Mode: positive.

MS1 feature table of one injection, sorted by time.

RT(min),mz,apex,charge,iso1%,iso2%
5.65,509.143,1.2e1,-,-,-
5.67,100.511,1.4e1,-,-,-
5.67,493.132,3.2e1,-,-,-
5.67,201.007,1.4e1,-,-,-
5.67,209.082,1.2e1,-,-,-
5.69,111.982,1.4e1,-,-,-
5.70,102.094,2.5e1,-,-,-
5.71,114.974,1.6e1,-,-,-
5.72,186.957,2.1e1,-,-,-
5.73,772.239,3.5e1,-,-,-
5.73,159.965,1.4e1,-,-,-
5.75,201.016,1.6e1,-,-,-
5.78,110.019,1.7e1,-,-,-
5.78,111.985,1.9e1,-,-,-
5.78,847.235,1.5e1,-,-,-
5.80,1001.303,1.2e1,-,-,-
5.81,130.009,1.0e1,-,-,-
5.83,219.105,4.6e1,-,-,-
5.83,629.142,1.2e1,-,-,-
5.87,110.022,1.7e1,-,-,-
5.89,139.042,3.8e1,-,-,-
5.89,182.983,1.9e1,-,-,-
5.89,237.963,4.8e1,-,-,-
5.89,121.033,2.4e1,-,-,-
5.90,111.521,9.9e0,-,-,-
5.91,515.249,2.7e1,-,-,-
5.91,155.004,2.7e1,-,-,-
5.93,358.146,4.3e1,-,-,-
5.93,341.139,3.0e1,-,-,-
5.96,201.009,2.2e1,-,-,-
5.97,745.208,3.4e1,-,-,-
5.97,100.509,1.5e1,-,-,-
5.98,102.096,2.3e1,-,-,-
5.98,115.966,1.3e1,-,-,-
5.99,130.968,4.3e1,-,-,-
5.99,158.010,1.8e1,-,-,-
5.99,1209.414,1.8e1,-,-,-
6.00,114.976,1.3e1,-,-,-
6.00,193.126,2.5e1,-,-,-
6.01,201.014,1.4e1,-,-,-
6.03,111.987,2.4e1,-,-,-
6.03,112.023,1.1e1,-,-,-
6.04,719.227,1.8e1,-,-,-
6.04,470.130,1.1e1,-,-,-
6.05,469.119,4.2e1,-,-,-
6.05,673.229,1.3e1,-,-,-
6.05,807.348,2.1e1,-,-,-
6.05,599.129,1.7e1,-,-,-
6.05,143.962,1.1e1,-,-,-
6.06,700.213,3.4e1,1,38,-
6.06,497.148,1.9e1,-,-,-
6.06,110.021,1.9e1,-,-,-
6.09,186.961,3.2e1,-,-,-
6.09,557.178,1.9e1,-,-,-
6.11,182.989,2.5e1,-,-,-
6.11,527.155,2.3e1,-,-,-
6.11,671.210,4.7e1,-,-,-
6.11,186.965,3.0e1,-,-,-
6.11,115.966,1.9e1,-,-,-
6.11,100.509,1.5e1,-,-,-
6.11,201.009,1.3e1,-,-,-
6.12,630.157,1.0e1,-,-,-
6.13,629.143,3.8e1,-,-,-
6.13,111.986,1.8e1,-,-,-
6.13,185.989,1.5e1,-,-,-
6.15,171.997,1.1e1,-,-,-
6.16,817.229,1.5e1,-,-,-
6.16,325.116,1.2e1,-,-,-
6.18,115.971,1.6e1,-,-,-
6.20,128.955,4.6e1,-,-,-
6.20,177.060,1.2e1,-,-,-
6.22,100.510,2.0e1,-,-,-
6.22,479.136,1.6e1,-,-,-
6.22,115.080,1.5e1,-,-,-
6.23,158.007,2.2e1,-,-,-
6.23,761.242,1.3e1,-,-,-
6.25,331.094,3.4e1,-,-,-
6.25,112.021,2.1e1,-,-,-
6.25,102.011,1.2e1,-,-,-
6.27,128.955,5.1e1,-,-,-
6.28,509.151,2.8e1,-,-,-
6.29,186.963,3.3e1,-,-,-
6.33,430.136,4.8e1,-,-,-
6.33,481.326,2.2e1,-,-,-
6.33,301.264,1.7e1,-,-,-
6.33,431.133,1.7e1,-,-,-
6.33,115.969,1.4e1,-,-,-
6.33,847.241,9.2e0,-,-,-
6.33,110.018,1.6e1,-,-,-
6.34,128.954,4.3e1,-,-,-
6.34,479.140,1.1e1,-,-,-
6.35,442.273,2.2e1,-,-,-
6.37,158.009,1.7e1,-,-,-
6.38,811.279,1.9e1,-,-,-
6.38,547.291,3.5e1,-,-,-
6.38,629.098,1.1e1,-,-,-
6.41,778.230,4.7e1,1,48,-
6.41,115.965,1.2e1,-,-,-
6.42,824.303,4.1e1,-,-,-
6.42,185.992,1.4e1,-,-,-
6.43,817.201,2.5e1,-,-,-
6.43,811.292,1.9e1,-,-,-
6.44,419.106,5.4e1,-,-,-
6.44,255.212,2.5e1,-,-,-
6.44,420.102,1.4e1,-,-,-
6.44,145.931,1.3e1,-,-,-
6.44,130.014,1.0e1,-,-,-
6.45,128.955,4.3e1,-,-,-
6.47,185.987,2.0e1,-,-,-
6.47,269.144,1.7e1,-,-,-
6.47,143.964,1.4e1,-,-,-
6.49,729.200,2.6e1,-,-,-
6.49,111.521,9.1e0,-,-,-
6.49,112.017,3.2e1,-,-,-
6.49,110.019,2.7e1,-,-,-
6.49,139.993,1.3e1,-,-,-
6.50,186.961,3.6e1,-,-,-
6.52,102.094,2.7e1,-,-,-
6.54,182.987,1.9e1,-,-,-
6.54,171.996,9.9e0,-,-,-
6.55,115.969,1.3e1,-,-,-
6.56,158.010,2.3e1,-,-,-
6.56,159.966,1.3e1,-,-,-
6.58,128.956,5.6e1,-,-,-
6.60,130.970,5.0e1,-,-,-
6.60,729.353,1.2e1,-,-,-
6.61,112.965,1.1e1,-,-,-
6.65,110.021,2.1e1,-,-,-
6.65,567.320,1.8e1,-,-,-
6.65,114.970,1.5e1,-,-,-
6.65,112.963,1.3e1,-,-,-
6.66,301.260,1.5e1,-,-,-
6.66,114.974,1.2e1,-,-,-
6.70,186.962,3.2e1,-,-,-
6.71,115.970,2.2e1,-,-,-
6.71,143.964,1.2e1,-,-,-
6.71,115.966,1.5e1,-,-,-
6.71,169.974,1.1e1,-,-,-
6.73,110.019,2.2e1,-,-,-
6.73,100.513,1.6e1,-,-,-
6.74,128.955,5.0e1,-,-,-
6.74,839.271,9.1e0,-,-,-
6.75,102.092,2.4e1,-,-,-
6.76,557.170,1.5e1,-,-,-
6.76,182.990,2.1e1,-,-,-
6.77,142.966,9.8e0,-,-,-
6.79,143.970,1.6e1,-,-,-
6.81,102.095,2.2e1,-,-,-
6.82,111.521,1.0e1,-,-,-
6.82,285.176,2.2e1,-,-,-
6.83,159.966,1.1e1,-,-,-
6.86,112.018,3.5e1,-,-,-
6.86,111.984,1.9e1,-,-,-
6.86,241.892,1.2e1,-,-,-
6.87,186.961,3.6e1,-,-,-
6.88,130.968,3.7e1,-,-,-
6.88,201.015,2.3e1,-,-,-
6.88,114.972,1.1e1,-,-,-
6.89,143.968,1.4e1,-,-,-
6.90,110.019,1.9e1,-,-,-
6.92,155.003,3.5e1,-,-,-
6.93,102.094,2.3e1,-,-,-
6.93,111.523,1.2e1,-,-,-
6.94,112.961,1.6e1,-,-,-
6.95,599.316,3.1e1,-,-,-
6.97,112.018,3.5e1,-,-,-
6.98,185.987,1.6e1,-,-,-
6.99,115.968,1.8e1,-,-,-
6.99,143.967,1.2e1,-,-,-
7.00,498.149,2.2e1,-,-,-
7.01,186.962,4.3e1,-,-,-
7.02,201.015,2.1e1,-,-,-
7.06,114.975,1.3e1,-,-,-
7.07,158.005,2.1e1,-,-,-
7.08,714.075,2.1e1,-,-,-
7.08,117.939,1.2e1,-,-,-
7.09,115.968,1.3e1,-,-,-
7.10,712.209,5.3e1,-,-,-
7.10,107.087,1.7e1,-,-,-
7.11,330.084,3.1e1,-,-,-
7.12,374.303,5.3e1,-,-,-
7.12,235.178,4.1e1,-,-,-
7.12,311.228,4.1e1,-,-,-
7.12,387.160,3.6e1,-,-,-
7.12,362.144,1.9e1,-,-,-
7.13,645.302,2.0e1,-,-,-
7.13,604.430,1.5e1,-,-,-
7.14,307.095,3.7e1,-,-,-
7.14,709.381,2.9e1,-,-,-
7.14,908.301,1.7e1,-,-,-
7.14,100.509,1.4e1,-,-,-
7.15,150.137,1.9e1,-,-,-
7.15,155.006,1.9e1,-,-,-
7.16,374.295,5.3e1,-,-,-
7.16,169.986,1.3e1,-,-,-
7.17,186.968,2.8e1,-,-,-
7.17,163.049,1.1e1,-,-,-
7.17,109.103,9.1e0,-,-,-
7.18,384.165,3.9e1,-,-,-
7.18,277.216,3.1e1,-,-,-
7.18,1094.531,2.9e1,-,-,-
7.18,386.171,2.5e1,-,-,-
7.18,111.985,1.2e1,-,-,-
7.19,367.198,4.5e1,-,-,-
7.19,621.433,3.5e1,-,-,-
7.19,706.375,2.1e1,-,-,-
7.19,265.217,1.4e1,-,-,-
7.20,708.377,4.7e1,-,-,-
7.20,1091.523,3.7e1,1,103,46
7.20,585.420,3.1e1,1,54,-
7.20,167.148,2.6e1,-,-,-
7.20,147.118,9.5e0,-,-,-
7.20,346.269,6.1e1,-,-,-
7.20,177.132,6.1e1,-,-,-
7.20,311.229,5.8e1,-,-,-
7.20,487.347,4.3e1,-,-,-
7.20,133.103,3.5e1,-,-,-
7.20,682.417,2.9e1,-,-,-
7.20,295.221,2.6e1,-,-,-
7.20,558.175,1.4e1,-,-,-
7.20,523.356,1.3e1,-,-,-
7.21,692.368,3.2e1,-,-,-
7.21,384.158,3.2e1,-,-,-
7.21,661.297,3.1e1,-,-,-
7.21,382.161,2.4e1,-,-,-
7.22,308.101,1.1e1,-,-,-
7.25,115.972,1.4e1,-,-,-
7.26,172.003,1.0e1,-,-,-
7.26,186.963,3.4e1,-,-,-
7.26,201.007,1.8e1,-,-,-
7.27,155.003,3.3e1,-,-,-
7.28,141.000,1.1e1,-,-,-
7.29,169.981,2.0e1,-,-,-
7.29,159.973,1.3e1,-,-,-
7.30,186.960,4.2e1,-,-,-
7.30,143.962,2.1e1,-,-,-
7.32,110.019,2.4e1,-,-,-
7.32,111.986,2.0e1,-,-,-
7.32,115.966,1.8e1,-,-,-
7.34,128.957,4.6e1,-,-,-
7.36,117.960,1.3e1,-,-,-
7.37,143.049,9.7e0,-,-,-
7.37,473.132,1.3e1,-,-,-
7.40,100.511,2.4e1,-,-,-
7.41,158.008,2.1e1,-,-,-
7.41,159.968,1.6e1,-,-,-
7.42,102.026,1.1e1,-,-,-
7.44,186.963,3.4e1,-,-,-
7.44,140.000,1.2e1,-,-,-
7.46,128.953,5.3e1,-,-,-
7.46,323.089,3.8e1,-,-,-
7.47,111.521,1.5e1,-,-,-
7.48,182.985,3.0e1,-,-,-
7.48,303.888,9.1e0,-,-,-
7.50,114.972,1.1e1,-,-,-
7.51,130.972,4.1e1,-,-,-
7.52,599.177,1.7e1,-,-,-
7.53,712.411,4.6e1,-,-,-
7.53,1097.555,3.3e1,-,-,-
7.53,720.400,3.2e1,-,-,-
7.53,426.177,3.0e1,-,-,-
7.53,167.144,2.7e1,-,-,-
7.53,186.960,3.1e1,-,-,-
7.53,369.199,3.0e1,-,-,-
7.53,171.109,2.2e1,-,-,-
7.53,355.255,1.4e1,-,-,-
7.53,700.436,1.2e1,-,-,-
7.54,613.308,4.7e1,-,-,-
7.54,696.393,2.0e1,-,-,-
7.54,150.140,1.9e1,-,-,-
7.54,125.100,1.4e1,-,-,-
7.54,214.156,1.2e1,-,-,-
7.54,995.473,9.1e0,-,-,-
7.55,165.131,5.4e1,-,-,-
7.55,278.226,5.0e1,-,-,-
7.55,196.146,4.6e1,-,-,-
7.55,171.105,2.0e1,-,-,-
7.55,736.401,1.3e1,-,-,-
7.55,279.217,1.1e1,-,-,-
7.56,147.117,4.2e1,-,-,-
7.56,996.474,1.6e1,-,-,-
7.56,123.117,1.2e1,-,-,-
7.57,147.120,3.6e1,-,-,-
7.57,713.410,2.5e1,-,-,-
7.57,253.081,1.8e1,-,-,-
7.58,110.016,1.2e1,-,-,-
7.58,616.302,1.0e1,-,-,-
7.58,679.228,9.1e0,-,-,-
7.59,111.084,1.1e1,-,-,-
7.59,770.316,1.1e1,-,-,-
7.60,1101.557,2.1e1,-,-,-
7.62,102.093,2.1e1,-,-,-
7.62,768.327,1.6e1,-,-,-
7.62,111.989,1.6e1,-,-,-
7.62,117.072,1.0e1,-,-,-
7.63,600.323,4.5e1,-,-,-
7.63,259.209,2.8e1,-,-,-
7.63,686.465,2.6e1,-,-,-
7.63,483.252,2.4e1,-,-,-
7.63,201.006,1.4e1,-,-,-
7.63,726.402,1.1e1,-,-,-
7.64,389.170,4.8e1,-,-,-
7.64,162.139,3.0e1,-,-,-
7.64,167.145,2.9e1,-,-,-
7.64,119.088,2.6e1,-,-,-
7.64,388.175,2.2e1,-,-,-
7.64,355.236,2.0e1,-,-,-
7.64,137.130,1.8e1,-,-,-
7.64,196.148,6.1e1,-,-,-
7.64,159.120,5.8e1,-,-,-
7.64,135.119,5.5e1,-,-,-
7.64,489.359,5.4e1,-,-,-
7.64,1097.572,4.8e1,-,-,-
7.64,167.149,3.9e1,-,-,-
7.64,1098.551,3.8e1,1,61,-
7.64,625.472,3.6e1,-,-,-
7.64,268.080,2.6e1,-,-,-
7.64,723.404,2.4e1,-,-,-
7.64,377.306,2.2e1,-,-,-
7.64,722.413,2.2e1,-,-,-
7.64,384.167,1.6e1,-,-,-
7.64,251.075,1.6e1,-,-,-
7.65,348.282,5.9e1,-,-,-
7.65,133.102,5.3e1,-,-,-
7.65,367.157,3.8e1,-,-,-
7.65,171.108,3.8e1,-,-,-
7.65,151.117,2.9e1,-,-,-
7.65,819.330,1.0e1,-,-,-
7.66,362.297,5.4e1,-,-,-
7.66,376.312,4.7e1,-,-,-
7.66,125.098,1.7e1,-,-,-
7.66,109.103,1.3e1,-,-,-
7.67,110.018,1.5e1,-,-,-
7.67,324.104,1.1e1,-,-,-
7.68,270.085,1.3e1,-,-,-
7.70,271.091,4.8e1,-,-,-
7.70,139.994,1.8e1,-,-,-
7.70,237.151,1.2e1,-,-,-
7.73,115.967,2.4e1,-,-,-
7.74,273.084,2.8e1,-,-,-
7.74,137.135,2.6e1,-,-,-
7.74,182.985,2.0e1,-,-,-
7.74,123.082,1.0e1,-,-,-
7.74,171.990,9.1e0,-,-,-
7.75,485.250,5.3e1,-,-,-
7.75,268.087,3.1e1,-,-,-
7.75,119.087,3.0e1,-,-,-
7.75,159.966,9.5e0,-,-,-
7.75,105.073,1.7e1,-,-,-
7.75,277.100,1.2e1,-,-,-
7.76,121.102,1.9e1,-,-,-
7.80,552.335,1.3e1,-,-,-
7.80,111.524,1.0e1,-,-,-
7.81,112.966,1.4e1,-,-,-
7.81,117.969,9.1e0,-,-,-
7.82,111.983,2.1e1,-,-,-
7.83,139.989,1.7e1,-,-,-
7.84,128.954,4.9e1,-,-,-
7.87,602.351,1.8e1,-,-,-
7.88,155.003,3.4e1,-,-,-
7.89,639.252,2.5e1,-,-,-
7.89,568.328,2.0e1,-,-,-
7.89,111.979,1.9e1,-,-,-
7.89,309.217,1.4e1,-,-,-
7.90,159.970,1.2e1,-,-,-
7.91,258.893,1.1e1,-,-,-
7.91,169.986,1.5e1,-,-,-
7.92,115.968,1.6e1,-,-,-
7.92,513.301,1.0e1,-,-,-
7.93,130.970,5.0e1,-,-,-
7.93,110.020,3.2e1,-,-,-
7.93,185.989,1.9e1,-,-,-
7.94,158.005,1.7e1,-,-,-
7.94,145.958,1.1e1,-,-,-
7.97,186.962,4.5e1,-,-,-
7.98,155.004,3.6e1,-,-,-
7.99,169.982,1.4e1,-,-,-
7.99,142.965,9.7e0,-,-,-
8.01,143.962,1.5e1,-,-,-
8.01,299.247,1.5e1,-,-,-
8.01,679.265,1.4e1,-,-,-
8.01,184.991,1.3e1,-,-,-
8.02,283.245,2.1e1,-,-,-
8.02,505.273,1.4e1,-,-,-
8.02,638.246,5.4e1,-,-,-
8.03,607.317,1.5e1,-,-,-
8.03,130.011,1.0e1,-,-,-
8.05,102.096,2.2e1,-,-,-
8.05,112.519,9.5e0,-,-,-
8.06,241.898,1.9e1,-,-,-
8.07,159.972,1.4e1,-,-,-
8.09,258.894,1.1e1,-,-,-
8.11,111.519,1.6e1,-,-,-
8.11,149.025,1.2e1,-,-,-
8.13,115.968,2.3e1,-,-,-
8.13,171.991,1.4e1,-,-,-
8.14,112.960,1.3e1,-,-,-
8.15,158.007,2.1e1,-,-,-
8.16,130.968,5.0e1,-,-,-
8.18,102.092,1.9e1,-,-,-
